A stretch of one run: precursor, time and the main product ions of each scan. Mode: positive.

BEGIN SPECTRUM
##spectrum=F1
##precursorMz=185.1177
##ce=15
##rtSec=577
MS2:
[115.0566,1000]
[117.0593,996]
[156.0552,973]
[146.0718,811]
[128.0630,595]
[131.0480,514]
[144.0822,514]
[119.0016,406]
END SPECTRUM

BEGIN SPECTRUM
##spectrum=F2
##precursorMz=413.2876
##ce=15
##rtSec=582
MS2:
[413.2868,1000]
[174.0902,215]
[157.1072,211]
[205.1261,193]
[121.1024,174]
[297.2356,168]
[114.0920,155]
[372.2384,147]
[151.0773,140]
[173.1364,140]
[282.2722,125]
[143.0892,121]
[189.1634,121]
[325.2836,121]
END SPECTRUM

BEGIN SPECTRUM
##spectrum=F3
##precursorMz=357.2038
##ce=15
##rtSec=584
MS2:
[357.2066,1000]
[341.0253,659]
[141.0722,598]
[268.9961,548]
[268.0034,466]
[133.0999,456]
[165.0689,446]
[205.1010,426]
[287.0044,406]
[105.0702,375]
[119.0860,365]
[251.9721,365]
[301.1008,365]
[275.8279,345]
END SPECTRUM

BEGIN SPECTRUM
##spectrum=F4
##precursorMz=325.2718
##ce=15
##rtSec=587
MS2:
[325.2717,1000]
[215.8894,5]
[308.2936,5]
END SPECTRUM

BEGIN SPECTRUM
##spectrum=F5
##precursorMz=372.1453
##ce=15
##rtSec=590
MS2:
[260.0210,1000]
[250.9680,876]
[266.9987,833]
[372.1476,477]
[355.0662,425]
[316.0868,382]
[267.9997,339]
[268.9773,301]
[166.9882,290]
[156.0949,285]
[269.0035,270]
[268.0081,269]
[123.0141,247]
[222.9322,237]
END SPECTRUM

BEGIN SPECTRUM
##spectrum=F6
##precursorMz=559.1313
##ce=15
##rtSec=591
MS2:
[559.1340,1000]
[213.1300,979]
[411.3097,620]
[285.2411,516]
[201.8945,435]
[347.2688,413]
[185.0770,402]
[317.2106,391]
[221.0514,380]
[356.3320,370]
[557.3751,359]
[201.1210,337]
[299.2603,337]
[237.0479,326]
END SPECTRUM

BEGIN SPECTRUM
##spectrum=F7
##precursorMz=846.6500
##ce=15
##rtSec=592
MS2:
[846.6498,1000]
[173.1534,101]
[117.0918,68]
[830.6254,45]
[273.0622,29]
[355.0724,28]
[231.1941,24]
[777.6461,21]
[697.8076,21]
[768.4011,21]
[812.1861,19]
[603.0100,19]
[607.0278,18]
[137.0294,18]
END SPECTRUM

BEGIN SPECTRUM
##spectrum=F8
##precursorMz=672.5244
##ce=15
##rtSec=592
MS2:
[672.5203,1000]
[655.5017,466]
[285.2797,190]
[656.5029,176]
[177.1157,148]
[626.7816,139]
[503.3650,128]
[459.2819,125]
[415.2535,112]
[611.4553,107]
[213.1149,105]
[654.6100,103]
[392.3504,100]
[639.4553,100]
END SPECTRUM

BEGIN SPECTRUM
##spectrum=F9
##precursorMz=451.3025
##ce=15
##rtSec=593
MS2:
[451.3041,1000]
[133.0850,265]
[311.1234,221]
[299.2589,188]
[329.1751,177]
[149.0558,173]
[154.0481,165]
[370.1240,161]
[335.2180,150]
[392.0789,150]
[430.3072,150]
[141.1253,146]
[287.1471,138]
[312.1307,135]
END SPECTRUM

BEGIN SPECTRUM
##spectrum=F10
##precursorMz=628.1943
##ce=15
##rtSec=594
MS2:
[355.0692,1000]
[266.9988,791]
[207.0313,626]
[281.0510,569]
[611.4728,383]
[357.0687,365]
[267.9991,288]
[356.0750,251]
[223.0656,234]
[341.0172,228]
[343.0164,169]
[371.1000,168]
[342.0182,155]
[282.0495,150]
END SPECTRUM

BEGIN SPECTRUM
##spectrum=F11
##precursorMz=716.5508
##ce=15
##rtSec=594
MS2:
[104.0705,1000]
[233.8411,833]
[716.5441,800]
[281.0530,767]
[453.3654,650]
[467.3683,650]
[584.5895,650]
[591.2709,650]
[714.9464,650]
[325.2716,633]
[589.3329,600]
[355.2087,567]
[549.3768,550]
[699.4528,550]
END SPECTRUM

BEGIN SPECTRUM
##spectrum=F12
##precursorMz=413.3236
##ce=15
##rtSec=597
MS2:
[413.3234,1000]
END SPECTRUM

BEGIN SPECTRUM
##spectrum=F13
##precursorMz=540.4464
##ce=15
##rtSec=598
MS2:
[377.3458,1000]
[397.2911,889]
[129.0936,544]
[207.0299,544]
[109.1008,500]
[155.0880,467]
[311.3021,444]
[210.0657,411]
[298.3165,378]
[521.3895,378]
[277.2202,355]
[300.1721,355]
[257.0348,344]
[524.3699,333]
END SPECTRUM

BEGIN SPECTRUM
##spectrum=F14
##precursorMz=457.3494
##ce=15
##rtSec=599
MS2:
[457.3485,1000]
[440.2016,195]
[285.2396,79]
[184.8938,65]
[313.1379,58]
[127.0569,57]
[139.1176,54]
[165.0386,54]
[357.1077,53]
[416.2379,53]
[425.3344,53]
[441.2947,47]
[310.3118,46]
[430.4975,46]
END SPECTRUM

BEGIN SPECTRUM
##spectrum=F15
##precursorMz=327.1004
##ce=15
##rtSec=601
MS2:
[287.0987,1000]
[186.2234,850]
[110.0601,772]
[228.0911,649]
[271.1525,632]
[138.0537,614]
[204.8548,614]
[152.0646,579]
[197.0720,561]
[173.0846,544]
[154.0764,509]
[172.0308,509]
[227.1812,509]
[200.0540,491]
END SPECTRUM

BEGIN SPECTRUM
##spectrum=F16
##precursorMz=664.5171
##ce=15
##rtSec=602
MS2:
[311.2944,1000]
[532.4205,595]
[400.3235,557]
[664.5221,446]
[664.5076,356]
[312.2976,297]
[291.1623,265]
[215.0917,257]
[533.4166,246]
[177.0768,204]
[233.1046,192]
[149.0438,186]
[409.2535,155]
[353.2273,142]
END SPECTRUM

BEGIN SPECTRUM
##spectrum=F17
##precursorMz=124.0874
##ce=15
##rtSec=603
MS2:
[124.0891,1000]
[121.3134,284]
END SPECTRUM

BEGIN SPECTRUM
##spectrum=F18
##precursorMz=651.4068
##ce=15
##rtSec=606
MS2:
[651.4055,1000]
[249.7951,72]
[463.3078,69]
[505.3582,69]
[551.9964,68]
[635.4250,68]
[606.4107,59]
[291.1985,57]
[311.1312,52]
[201.1141,51]
[545.7718,51]
[351.1786,49]
[130.0591,48]
[395.1725,48]
END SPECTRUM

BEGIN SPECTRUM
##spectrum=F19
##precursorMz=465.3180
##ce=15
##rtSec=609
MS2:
[465.3183,1000]
[384.1275,101]
[327.1004,88]
[165.0532,54]
[368.3310,54]
[114.9349,51]
[425.3558,46]
[195.8398,45]
[313.2721,45]
[431.7346,44]
[440.8637,44]
[455.4579,44]
[184.2357,42]
[284.8922,42]
END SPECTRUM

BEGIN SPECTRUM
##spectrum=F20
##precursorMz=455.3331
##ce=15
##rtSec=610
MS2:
[455.3308,1000]
[316.1608,111]
[326.9889,111]
[327.1044,102]
[177.0881,92]
[429.3235,89]
[329.1606,86]
[327.1872,83]
[165.0456,80]
[382.3177,80]
[159.1173,74]
[225.0939,71]
[239.0574,71]
[294.0409,71]
END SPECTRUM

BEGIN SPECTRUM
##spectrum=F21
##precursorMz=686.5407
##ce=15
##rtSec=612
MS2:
[686.5403,1000]
[669.5095,474]
[281.0468,406]
[671.5132,323]
[267.0004,291]
[630.1097,237]
[483.2819,231]
[342.0158,226]
[624.5154,217]
[423.4653,211]
[296.8377,201]
[355.0676,201]
[400.9875,187]
[327.0991,184]
END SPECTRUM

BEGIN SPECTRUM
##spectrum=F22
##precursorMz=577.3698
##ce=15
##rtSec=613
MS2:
[577.3705,1000]
[326.3782,191]
[298.3481,125]
[448.3105,117]
[311.1284,117]
[419.2784,88]
[468.1977,57]
[572.9041,52]
[355.0702,51]
[254.7519,49]
[227.1317,47]
[166.1953,46]
[353.3243,46]
[460.4935,39]
END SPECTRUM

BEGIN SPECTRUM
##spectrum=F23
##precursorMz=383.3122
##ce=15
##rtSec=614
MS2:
[383.3125,1000]
[343.1266,80]
[343.1351,35]
[367.3481,31]
[119.0839,29]
[121.0668,28]
[120.0815,25]
[252.9501,23]
[326.9860,22]
[284.2633,21]
[147.1187,19]
[255.1006,19]
[307.6985,18]
[366.4293,18]
END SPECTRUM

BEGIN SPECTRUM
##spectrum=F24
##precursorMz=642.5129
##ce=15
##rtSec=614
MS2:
[605.3083,1000]
[642.5143,648]
[311.1253,637]
[531.0964,549]
[165.1354,512]
[311.7585,500]
[469.3511,500]
[369.2277,488]
[475.8761,476]
[453.3493,427]
[125.0955,415]
[625.4932,415]
[105.1086,378]
[583.3155,378]
END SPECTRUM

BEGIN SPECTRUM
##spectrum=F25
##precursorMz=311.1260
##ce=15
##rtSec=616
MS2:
[265.0182,1000]
[248.9888,890]
[199.1369,823]
[252.9709,823]
[253.9667,807]
[149.1331,726]
[249.9536,709]
[148.8227,677]
[311.1241,677]
[135.9085,661]
[138.0911,661]
[168.1248,661]
[160.1124,659]
[231.0105,645]
END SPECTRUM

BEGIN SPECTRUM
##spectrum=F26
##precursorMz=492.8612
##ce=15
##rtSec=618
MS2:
[311.1257,1000]
[371.2404,945]
[327.1017,745]
[283.2653,711]
[387.2713,625]
[445.2851,519]
[146.9154,503]
[447.3080,481]
[481.8079,481]
[291.8347,423]
[329.2418,423]
[271.1446,413]
[447.2884,413]
[430.2874,375]
END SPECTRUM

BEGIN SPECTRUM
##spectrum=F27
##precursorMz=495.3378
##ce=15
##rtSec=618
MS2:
[495.3396,1000]
[457.3218,44]
[457.3366,30]
[463.3535,18]
[410.2993,15]
[327.1016,14]
[471.3574,14]
[463.4430,14]
[343.0741,14]
[357.2786,13]
[392.7114,12]
[461.2302,12]
[455.3123,12]
[165.0395,12]
END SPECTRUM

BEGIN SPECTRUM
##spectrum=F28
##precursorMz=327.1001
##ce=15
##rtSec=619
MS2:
[186.2222,1000]
[236.2431,889]
[176.9885,867]
[281.2205,822]
[189.1396,778]
[171.0911,733]
[287.1007,689]
[117.9600,667]
[310.3093,644]
[215.1387,622]
[226.0805,600]
[227.0395,578]
[211.0828,534]
[103.0539,511]
END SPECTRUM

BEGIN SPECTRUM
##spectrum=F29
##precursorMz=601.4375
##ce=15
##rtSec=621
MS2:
[311.1268,1000]
[601.4366,431]
[384.2959,390]
[410.3820,354]
[225.9505,314]
[315.2939,309]
[517.3664,260]
[543.0658,260]
[489.3608,256]
[334.9497,247]
[164.1057,238]
[372.3878,238]
[313.1225,229]
[539.3550,229]
END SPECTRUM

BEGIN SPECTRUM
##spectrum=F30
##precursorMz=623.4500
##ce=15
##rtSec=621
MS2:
[493.3852,1000]
[488.9958,723]
[618.0430,670]
[283.2635,585]
[510.3955,521]
[265.1086,489]
[166.0849,436]
[195.8573,425]
[390.3467,415]
[237.1675,393]
[181.1259,393]
[476.8463,383]
[389.0349,372]
[594.3357,372]
END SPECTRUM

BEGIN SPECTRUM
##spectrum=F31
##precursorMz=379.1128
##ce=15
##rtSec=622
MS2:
[311.1264,1000]
[341.1390,219]
[311.1146,210]
[174.0968,192]
[107.0872,154]
[311.1375,151]
[142.9371,151]
[211.1137,132]
[258.1273,132]
[118.9103,124]
[354.3295,113]
[171.1214,109]
[165.0899,105]
[233.1159,105]
END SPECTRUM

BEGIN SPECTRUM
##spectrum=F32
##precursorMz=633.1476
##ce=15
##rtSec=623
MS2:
[633.1525,1000]
[343.1283,496]
[311.1282,221]
[491.3272,212]
[455.3613,188]
[614.4371,188]
[453.3567,183]
[185.1159,177]
[166.0579,173]
[343.0699,164]
[319.2304,159]
[532.1909,159]
[591.3558,159]
[185.1210,155]
END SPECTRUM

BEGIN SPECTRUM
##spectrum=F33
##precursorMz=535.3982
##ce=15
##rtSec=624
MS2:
[512.2348,1000]
[200.8649,987]
[179.0815,911]
[133.0869,795]
[433.4323,782]
[485.3719,782]
[531.6042,744]
[413.2024,731]
[499.2428,731]
[248.7216,654]
[510.2259,654]
[121.0869,641]
[126.1067,641]
[123.9505,629]
END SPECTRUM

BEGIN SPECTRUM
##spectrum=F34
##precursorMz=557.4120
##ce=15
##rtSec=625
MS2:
[425.3238,1000]
[311.1270,647]
[350.2406,541]
[240.1249,518]
[367.0257,518]
[311.1144,494]
[313.2730,494]
[327.1005,482]
[529.1727,471]
[173.1562,459]
[518.0820,435]
[459.9007,412]
[174.0518,388]
[410.2939,365]
END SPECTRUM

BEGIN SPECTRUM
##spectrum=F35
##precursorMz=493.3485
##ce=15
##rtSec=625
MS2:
[493.3510,1000]
[139.0791,131]
[177.1138,123]
[313.2762,122]
[377.2086,109]
[350.0135,86]
[331.1788,83]
[401.9121,72]
[329.2620,66]
[424.6716,66]
[448.3152,63]
[327.0996,60]
[327.0781,59]
[399.2701,57]
END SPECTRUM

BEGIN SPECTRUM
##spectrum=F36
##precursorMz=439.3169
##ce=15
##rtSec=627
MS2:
[372.3878,1000]
[204.0896,662]
[315.1594,554]
[232.1387,492]
[311.1375,457]
[399.2614,446]
[401.9648,431]
[227.2043,415]
[281.1493,415]
[399.1757,400]
[311.1301,355]
[181.1233,354]
[373.1484,338]
[314.1255,323]
END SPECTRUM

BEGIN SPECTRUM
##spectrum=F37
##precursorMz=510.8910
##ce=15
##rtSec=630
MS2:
[340.0917,1000]
[291.1400,827]
[286.9582,789]
[337.0530,731]
[495.2756,731]
[323.1983,692]
[478.3083,616]
[480.7199,616]
[328.1885,577]
[485.3474,558]
[393.1381,538]
[429.4277,538]
[349.1935,519]
[103.0561,500]
END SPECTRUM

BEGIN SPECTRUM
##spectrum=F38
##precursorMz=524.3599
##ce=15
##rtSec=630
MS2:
[524.3596,1000]
[177.1143,10]
[184.8886,10]
[252.8732,10]
[385.2807,9]
[386.7965,9]
[103.0407,8]
[133.0848,8]
[483.1451,8]
[375.9898,8]
[313.0981,7]
[455.7547,7]
[133.1051,7]
[465.4706,7]
END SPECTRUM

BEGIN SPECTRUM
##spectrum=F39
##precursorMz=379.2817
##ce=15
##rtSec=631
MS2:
[341.1399,1000]
[311.1247,912]
[354.8392,268]
[153.0688,240]
[171.0832,220]
[128.0650,213]
[213.0522,213]
[316.1928,206]
[209.1080,192]
[312.1292,186]
[148.0791,179]
[217.1292,179]
[311.1345,173]
[195.0014,172]
END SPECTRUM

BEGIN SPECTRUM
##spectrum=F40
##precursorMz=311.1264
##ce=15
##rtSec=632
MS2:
[211.0775,1000]
[129.0786,969]
[311.1262,846]
[148.8504,738]
[123.9902,692]
[287.2542,662]
[162.1497,630]
[130.8859,615]
[188.1203,615]
[238.1935,600]
[184.8897,584]
[124.1149,539]
[126.9602,539]
[128.0579,539]
END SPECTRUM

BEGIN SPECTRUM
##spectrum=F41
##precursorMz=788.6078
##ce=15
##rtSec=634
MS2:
[788.6049,1000]
[430.2855,358]
[429.2856,327]
[316.1278,280]
[602.3309,197]
[525.3895,192]
[436.1529,187]
[573.4814,177]
[191.1304,171]
[117.0903,166]
[233.1744,166]
[648.3433,166]
[425.3287,161]
[556.3214,156]
END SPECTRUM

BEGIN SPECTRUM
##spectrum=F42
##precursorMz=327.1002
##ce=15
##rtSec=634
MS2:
[298.9516,1000]
[106.0743,732]
[271.1321,549]
[310.3076,493]
[200.8614,451]
[284.1306,422]
[176.8686,408]
[307.9730,408]
[152.0646,394]
[170.0999,394]
[311.0914,394]
[259.0767,380]
[228.0892,352]
[241.1254,338]
END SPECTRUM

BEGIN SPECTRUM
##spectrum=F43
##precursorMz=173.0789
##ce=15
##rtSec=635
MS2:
[156.0824,1000]
[158.0928,792]
[103.0424,755]
[146.0713,736]
[132.0442,604]
[100.0292,472]
[111.0445,472]
[131.0372,453]
[105.0699,358]
[128.0617,302]
[130.0629,264]
END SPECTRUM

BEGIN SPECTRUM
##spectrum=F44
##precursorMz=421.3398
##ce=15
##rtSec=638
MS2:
[421.3458,1000]
[322.3200,317]
[115.0770,247]
[209.1214,240]
[316.1683,226]
[401.4181,226]
[257.1629,212]
[377.2709,183]
[327.0180,176]
[380.3159,169]
[161.1332,162]
[297.1855,162]
[154.0846,162]
[365.1820,155]
END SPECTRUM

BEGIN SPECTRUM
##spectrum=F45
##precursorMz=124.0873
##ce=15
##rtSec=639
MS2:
[124.0874,1000]
END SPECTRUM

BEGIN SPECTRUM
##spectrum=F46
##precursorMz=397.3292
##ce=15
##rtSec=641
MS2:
[397.3293,1000]
[366.1182,54]
[335.7571,40]
[204.0983,35]
[246.1573,35]
[357.1462,27]
[151.0275,26]
[357.1375,26]
[300.0323,25]
[112.9902,24]
[121.0650,21]
[216.9720,21]
[284.9812,20]
[318.2837,20]
END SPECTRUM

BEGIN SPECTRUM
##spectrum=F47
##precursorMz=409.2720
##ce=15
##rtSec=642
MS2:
[343.1314,1000]
[369.1669,812]
[301.1416,751]
[101.9816,625]
[253.1059,538]
[259.1117,450]
[365.3596,375]
[147.9852,374]
[182.9042,300]
[380.1466,288]
[301.1312,264]
[163.1141,262]
[371.1241,250]
[146.0609,238]
END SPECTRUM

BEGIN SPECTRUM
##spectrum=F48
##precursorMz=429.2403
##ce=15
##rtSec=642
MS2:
[311.2968,1000]
[311.2865,657]
[255.0654,405]
[303.2359,385]
[326.9633,376]
[305.1455,356]
[169.1257,337]
[311.2566,337]
[307.2427,328]
[116.0589,318]
[385.7273,289]
[415.2846,289]
[250.9602,279]
[262.1195,270]
END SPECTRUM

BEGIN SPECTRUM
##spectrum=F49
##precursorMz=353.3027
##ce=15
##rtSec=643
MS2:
[266.9990,1000]
[103.0763,885]
[312.1295,688]
[353.3022,649]
[262.9136,630]
[161.0967,512]
[213.0108,512]
[228.1344,512]
[310.1906,512]
[310.3328,453]
[313.2195,433]
[107.0603,426]
[155.0879,413]
[252.9588,413]
END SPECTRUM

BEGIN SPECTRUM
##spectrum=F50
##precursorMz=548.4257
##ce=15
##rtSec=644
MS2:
[173.1536,1000]
[117.0908,519]
[298.3466,311]
[115.1135,293]
[371.2375,263]
[117.0942,248]
[173.1588,233]
[516.3718,231]
[371.2455,223]
[429.2846,210]
[447.2912,206]
[392.3833,206]
[389.2496,195]
[160.9035,192]
END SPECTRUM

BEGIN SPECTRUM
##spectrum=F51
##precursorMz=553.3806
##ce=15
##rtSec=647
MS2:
[553.3810,1000]
[505.2499,23]
[476.9802,17]
[355.0688,17]
[223.0628,15]
[512.5887,12]
[497.9500,11]
[127.0569,10]
[181.0810,10]
[424.3435,10]
[372.2487,9]
[497.2190,9]
[498.1732,9]
[346.6841,8]
END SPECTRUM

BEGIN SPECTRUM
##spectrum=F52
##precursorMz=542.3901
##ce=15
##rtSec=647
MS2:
[201.8668,1000]
[162.1359,837]
[345.2690,837]
[511.3967,837]
[459.2773,814]
[487.3257,791]
[177.1159,744]
[258.1531,744]
[371.2429,744]
[496.3314,744]
[291.0455,698]
[313.2772,698]
[272.1566,674]
[383.2799,674]
END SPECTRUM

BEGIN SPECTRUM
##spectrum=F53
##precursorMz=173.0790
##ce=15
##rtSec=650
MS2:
[131.0643,1000]
[145.0835,830]
[107.0624,681]
[117.1592,511]
[140.0618,511]
[159.1056,447]
[146.0803,426]
[173.0819,404]
[121.1582,383]
[133.0781,340]
[103.0463,331]
[104.0474,319]
END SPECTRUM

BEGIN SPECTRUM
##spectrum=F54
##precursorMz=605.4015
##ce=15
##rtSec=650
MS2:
[605.4009,1000]
[200.8629,236]
[227.2043,180]
[447.3044,180]
[239.2370,176]
[282.0588,168]
[343.1340,166]
[475.3395,149]
[268.8532,137]
[476.3412,125]
[491.3618,96]
[184.8870,91]
[540.6757,87]
[131.0881,84]
END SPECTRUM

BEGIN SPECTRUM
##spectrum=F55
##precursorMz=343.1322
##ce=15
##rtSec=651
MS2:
[300.2359,1000]
[213.0531,638]
[165.1148,552]
[273.2285,552]
[156.0359,533]
[304.1589,500]
[252.0765,466]
[319.8286,466]
[217.1777,431]
[149.0816,396]
[337.6677,396]
[215.1439,379]
[282.2767,379]
[123.1158,345]
END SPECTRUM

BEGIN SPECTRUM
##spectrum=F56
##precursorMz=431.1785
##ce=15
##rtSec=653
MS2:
[431.1787,1000]
[415.1483,367]
[416.1519,171]
[401.1342,60]
[417.1536,40]
[402.1367,37]
[311.2947,25]
[399.1138,22]
[374.1087,20]
[385.0999,20]
[400.1239,19]
[359.0854,10]
[195.0433,8]
[266.2476,8]
END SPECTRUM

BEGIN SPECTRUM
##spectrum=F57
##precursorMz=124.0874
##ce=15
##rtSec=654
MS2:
[124.0882,1000]
[113.4755,291]
END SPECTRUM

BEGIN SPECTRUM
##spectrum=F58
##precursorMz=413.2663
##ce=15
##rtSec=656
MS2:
[275.0813,1000]
[245.0926,532]
[226.2158,428]
[358.2943,403]
[101.0443,390]
[156.0143,377]
[184.9913,364]
[372.2233,364]
[399.0043,338]
[216.1260,299]
[368.3462,299]
[184.9813,273]
[269.2081,273]
[162.9998,256]
END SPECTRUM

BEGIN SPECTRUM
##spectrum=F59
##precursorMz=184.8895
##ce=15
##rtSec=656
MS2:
[161.1328,1000]
[179.7963,897]
[118.0641,692]
[156.1054,589]
[104.0493,508]
[172.0970,487]
[131.0766,436]
[171.1960,436]
[130.0679,410]
[172.0883,410]
END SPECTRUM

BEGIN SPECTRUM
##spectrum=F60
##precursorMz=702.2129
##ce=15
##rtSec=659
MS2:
[355.0702,1000]
[281.0513,654]
[266.9996,492]
[341.0178,492]
[356.0703,316]
[207.0330,315]
[429.0883,288]
[223.0637,189]
[371.1010,186]
[342.0193,184]
[357.0678,180]
[282.0520,154]
[430.0898,124]
[267.9995,116]
END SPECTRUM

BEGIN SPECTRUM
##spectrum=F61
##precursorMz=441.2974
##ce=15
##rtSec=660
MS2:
[441.2978,1000]
[324.9868,286]
[207.0351,241]
[375.0849,179]
[341.0212,172]
[324.9923,149]
[149.0450,139]
[184.8880,132]
[315.1600,124]
[188.1103,109]
[371.1015,92]
[170.1042,90]
[175.1118,80]
[224.0450,77]
END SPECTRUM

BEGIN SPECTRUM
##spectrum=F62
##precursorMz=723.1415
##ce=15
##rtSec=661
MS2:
[723.1445,1000]
[723.1313,449]
[491.2795,117]
[454.3302,114]
[611.0706,108]
[611.6111,103]
[461.6642,102]
[670.9055,99]
[707.3303,97]
[632.0532,87]
[661.1609,87]
[645.8758,84]
[683.2402,74]
[153.8875,72]
END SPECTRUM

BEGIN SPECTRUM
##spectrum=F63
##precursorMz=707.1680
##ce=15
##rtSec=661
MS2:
[707.1684,1000]
[364.7255,231]
[284.0477,109]
[337.2762,104]
[492.9103,104]
[221.0722,98]
[123.1175,96]
[283.0496,94]
[495.2693,74]
[561.1702,71]
[118.0733,69]
[360.1029,68]
[230.9887,64]
[609.3934,64]
END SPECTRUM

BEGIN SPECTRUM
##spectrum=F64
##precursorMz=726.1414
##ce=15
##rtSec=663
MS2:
[592.6508,1000]
[421.2626,653]
[686.4349,543]
[329.0621,533]
[453.3540,520]
[701.1415,493]
[690.7006,480]
[174.9418,467]
[311.2927,453]
[397.2816,440]
[685.4346,440]
[701.9461,413]
[465.7185,400]
[589.3542,387]
END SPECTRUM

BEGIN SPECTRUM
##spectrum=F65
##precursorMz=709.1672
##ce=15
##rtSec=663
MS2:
[709.1652,1000]
[158.9652,353]
[573.3581,289]
[672.5296,220]
[124.8752,214]
[698.3129,202]
[506.7437,179]
[674.0578,179]
[216.8363,173]
[311.1326,173]
[508.9687,173]
[551.4492,156]
[637.0751,156]
[309.1442,150]
END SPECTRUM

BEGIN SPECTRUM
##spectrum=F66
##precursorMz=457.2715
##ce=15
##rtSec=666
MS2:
[184.8907,1000]
[415.6692,400]
[188.9419,371]
[359.0935,347]
[407.4690,341]
[420.2560,323]
[457.2661,323]
[147.8852,294]
[138.8907,288]
[181.8816,288]
[249.0065,271]
[258.8779,271]
[234.7759,265]
[219.1940,253]
END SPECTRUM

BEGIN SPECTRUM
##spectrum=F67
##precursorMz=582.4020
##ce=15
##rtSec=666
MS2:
[582.4031,1000]
[441.2974,30]
[177.1522,24]
[334.8863,23]
[301.1418,22]
[446.2752,22]
[579.7327,22]
[154.9706,20]
[184.8910,20]
[396.1933,20]
[147.0820,16]
[551.1754,16]
[345.2405,15]
[479.5233,15]
END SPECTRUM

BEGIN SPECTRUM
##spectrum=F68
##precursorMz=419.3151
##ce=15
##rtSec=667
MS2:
[149.0243,1000]
[150.0283,112]
[121.0302,105]
[248.2854,22]
END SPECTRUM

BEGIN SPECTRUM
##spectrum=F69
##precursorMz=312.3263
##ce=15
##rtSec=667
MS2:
[312.3268,1000]
[157.0728,544]
[157.1245,456]
[271.1625,405]
[175.0397,366]
[145.0752,329]
[224.1048,304]
[171.0635,303]
[225.0736,291]
[186.9670,240]
[189.1038,240]
[199.0772,240]
[176.0401,228]
[294.0134,228]
END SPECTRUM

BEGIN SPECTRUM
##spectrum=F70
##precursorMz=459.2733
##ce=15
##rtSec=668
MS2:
[268.9084,1000]
[200.8699,923]
[341.2362,808]
[372.2408,769]
[427.4993,731]
[123.0430,711]
[311.2961,654]
[364.2251,635]
[403.2822,615]
[421.3343,578]
[121.0675,558]
[164.9182,558]
[145.1047,500]
[122.9223,442]
END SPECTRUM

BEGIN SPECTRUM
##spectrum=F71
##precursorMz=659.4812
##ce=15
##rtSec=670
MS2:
[419.2291,1000]
[577.3922,896]
[612.2189,896]
[321.1479,844]
[405.2271,827]
[497.3757,810]
[519.0455,776]
[563.6956,724]
[316.7679,707]
[418.8475,707]
[194.9464,668]
[431.3689,655]
[401.2789,603]
[422.4776,603]
END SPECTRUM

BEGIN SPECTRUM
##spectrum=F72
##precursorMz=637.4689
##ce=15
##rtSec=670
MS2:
[283.2638,1000]
[563.4265,675]
[106.9495,636]
[133.0826,588]
[413.9969,571]
[224.1680,559]
[324.8972,533]
[637.4608,533]
[197.1337,532]
[248.8135,519]
[332.2703,519]
[145.1010,481]
[438.2183,481]
[471.3318,429]
END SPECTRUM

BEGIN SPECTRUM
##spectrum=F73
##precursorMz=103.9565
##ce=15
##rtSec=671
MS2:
[100.4801,1000]
END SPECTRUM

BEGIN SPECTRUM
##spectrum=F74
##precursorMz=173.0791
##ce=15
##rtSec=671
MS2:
[118.0683,1000]
[117.0582,936]
[127.0590,873]
[159.0915,830]
[125.9228,724]
[159.0813,681]
[148.0863,638]
[117.0721,596]
[132.0830,511]
[161.0955,511]
[157.0423,468]
[171.1057,468]
[145.0831,355]
[116.0495,351]
END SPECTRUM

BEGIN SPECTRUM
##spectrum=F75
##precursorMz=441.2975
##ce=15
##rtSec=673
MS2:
[441.2971,1000]
[315.1544,56]
[436.0178,33]
[417.1525,33]
[115.9050,31]
[110.9864,28]
[226.0136,27]
[315.1829,27]
[344.7407,25]
[418.7394,23]
[235.0162,22]
[189.0145,21]
[330.6845,20]
[404.0828,20]
END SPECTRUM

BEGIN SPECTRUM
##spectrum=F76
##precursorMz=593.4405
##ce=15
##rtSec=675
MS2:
[281.0522,1000]
[389.0910,716]
[574.2830,679]
[593.4361,667]
[311.1263,617]
[252.8770,519]
[208.0355,506]
[468.3755,481]
[473.2663,469]
[407.3011,432]
[548.4658,432]
[459.0701,395]
[460.2848,346]
[588.4100,346]
END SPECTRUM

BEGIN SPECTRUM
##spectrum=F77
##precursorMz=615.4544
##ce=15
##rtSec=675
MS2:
[495.4024,1000]
[581.4472,676]
[615.4471,590]
[156.0926,574]
[446.7091,559]
[242.9247,515]
[121.1023,500]
[382.1540,485]
[339.2657,471]
[575.2654,471]
[413.1790,456]
[186.9107,441]
[236.0517,441]
[228.2045,427]
END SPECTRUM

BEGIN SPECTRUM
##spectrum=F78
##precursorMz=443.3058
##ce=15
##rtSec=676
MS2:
[205.1581,1000]
[320.1615,1000]
[341.0192,778]
[266.2219,756]
[242.8628,578]
[311.2978,511]
[112.8967,467]
[261.1298,467]
[377.0844,467]
[252.8775,445]
[324.9856,445]
[315.1581,400]
[184.9808,378]
[222.0109,378]
END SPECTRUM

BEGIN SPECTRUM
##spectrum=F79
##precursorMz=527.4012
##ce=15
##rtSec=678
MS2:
[177.1143,1000]
[158.9644,930]
[158.0022,873]
[200.8631,718]
[436.7186,690]
[164.8943,676]
[177.9315,676]
[355.6616,676]
[481.1756,676]
[441.2832,634]
[447.8900,634]
[225.1206,620]
[274.6952,620]
[368.3125,620]
END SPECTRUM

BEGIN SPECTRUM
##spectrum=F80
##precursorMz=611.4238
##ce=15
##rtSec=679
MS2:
[611.4219,1000]
[355.0709,56]
[207.0314,31]
[281.0521,19]
[518.0516,19]
[158.9644,18]
[283.0526,17]
[409.0703,16]
[318.8710,16]
[451.3830,15]
[448.2732,14]
[115.9746,13]
[148.9626,13]
[255.9750,13]
END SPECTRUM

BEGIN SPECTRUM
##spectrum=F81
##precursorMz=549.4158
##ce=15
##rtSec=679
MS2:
[298.3504,1000]
[171.1396,747]
[429.0838,747]
[411.1054,633]
[142.9366,557]
[135.0013,532]
[325.1368,443]
[549.4108,443]
[290.0929,430]
[149.0958,405]
[200.8608,405]
[369.1929,392]
[487.3217,392]
[172.1447,367]
END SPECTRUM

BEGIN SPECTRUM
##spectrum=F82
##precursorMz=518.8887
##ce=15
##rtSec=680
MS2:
[281.0485,1000]
[517.3851,561]
[217.1294,526]
[284.0446,526]
[295.1085,509]
[154.9848,491]
[385.1606,474]
[355.0758,421]
[476.2861,421]
[216.8366,403]
[224.0660,386]
[356.2868,386]
[385.7926,386]
[363.2174,368]
END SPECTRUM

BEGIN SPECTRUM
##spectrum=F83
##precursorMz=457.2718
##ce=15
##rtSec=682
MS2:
[261.0908,1000]
[184.8884,911]
[234.8418,845]
[175.9059,822]
[252.8770,822]
[340.3545,800]
[273.0451,756]
[234.9097,733]
[253.0490,733]
[312.3032,733]
[306.9143,711]
[389.0912,711]
[448.7017,711]
[270.0442,622]
END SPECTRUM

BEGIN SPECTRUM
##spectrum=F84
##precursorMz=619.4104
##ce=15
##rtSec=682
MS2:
[619.4133,1000]
[385.1622,764]
[357.1494,417]
[469.3333,369]
[153.1310,352]
[226.9544,344]
[398.2231,319]
[496.0803,319]
[489.4034,310]
[612.5078,310]
[149.1335,294]
[535.3604,277]
[485.2590,260]
[574.6880,260]
END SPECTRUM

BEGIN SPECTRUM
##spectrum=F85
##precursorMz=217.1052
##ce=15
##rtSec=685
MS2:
[217.1050,1000]
[173.1057,858]
[105.0705,800]
[122.0849,796]
[117.0598,657]
[134.0976,657]
[124.0927,629]
[135.0664,629]
[191.1310,572]
[132.0811,543]
[179.1137,543]
[173.0812,429]
[178.1238,429]
[192.0836,429]
END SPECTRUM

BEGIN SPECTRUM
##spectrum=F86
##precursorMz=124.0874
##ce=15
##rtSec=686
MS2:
[124.0898,1000]
[107.8838,506]
[114.0966,391]
[108.0155,333]
[113.9670,299]
[106.1211,276]
[108.8520,253]
[119.9738,249]
[110.0065,191]
END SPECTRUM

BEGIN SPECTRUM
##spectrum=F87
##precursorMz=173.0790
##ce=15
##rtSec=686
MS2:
[171.1113,1000]
[160.9487,919]
[107.0603,784]
[157.1380,757]
[157.0909,729]
[144.0834,703]
[131.0648,567]
[132.0835,541]
[156.0775,541]
[108.1348,514]
[119.0635,487]
[158.0681,483]
[103.9998,459]
[161.1073,459]
END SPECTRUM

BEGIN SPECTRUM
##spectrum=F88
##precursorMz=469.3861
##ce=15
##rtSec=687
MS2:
[469.3873,1000]
[211.0727,36]
[330.1754,35]
[187.1076,33]
[421.1571,27]
[158.0308,25]
[274.9581,24]
[441.6918,24]
[411.1656,23]
[173.0902,22]
[407.8396,21]
[455.3057,21]
[457.1248,19]
[167.0878,18]
END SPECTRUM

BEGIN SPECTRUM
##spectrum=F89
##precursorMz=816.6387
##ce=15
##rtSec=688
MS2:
[296.1064,1000]
[343.2282,831]
[506.3552,708]
[467.3588,523]
[355.0712,508]
[619.5541,508]
[567.2289,492]
[613.7858,492]
[810.4596,492]
[349.2346,477]
[482.6581,477]
[226.9496,462]
[347.7808,462]
[509.3797,462]
END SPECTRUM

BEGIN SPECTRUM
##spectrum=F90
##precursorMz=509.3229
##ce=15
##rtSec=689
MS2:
[509.3193,1000]
[373.1214,918]
[461.1169,814]
[145.0418,756]
[287.9570,744]
[502.3400,732]
[333.0489,674]
[144.9783,616]
[102.9156,604]
[103.0778,582]
[124.9879,582]
[389.6869,558]
[184.9968,546]
[263.8987,546]
END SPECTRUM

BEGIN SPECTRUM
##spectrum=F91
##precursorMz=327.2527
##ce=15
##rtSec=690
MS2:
[284.1312,1000]
[258.1968,872]
[251.0539,821]
[145.0538,769]
[287.1637,693]
[327.2511,693]
[266.0047,667]
[221.7477,616]
[298.0687,616]
[311.1225,590]
[208.0930,513]
[258.1396,513]
[109.1010,487]
[203.1081,462]
END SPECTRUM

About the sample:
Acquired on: Waters SYNAPT G2-S
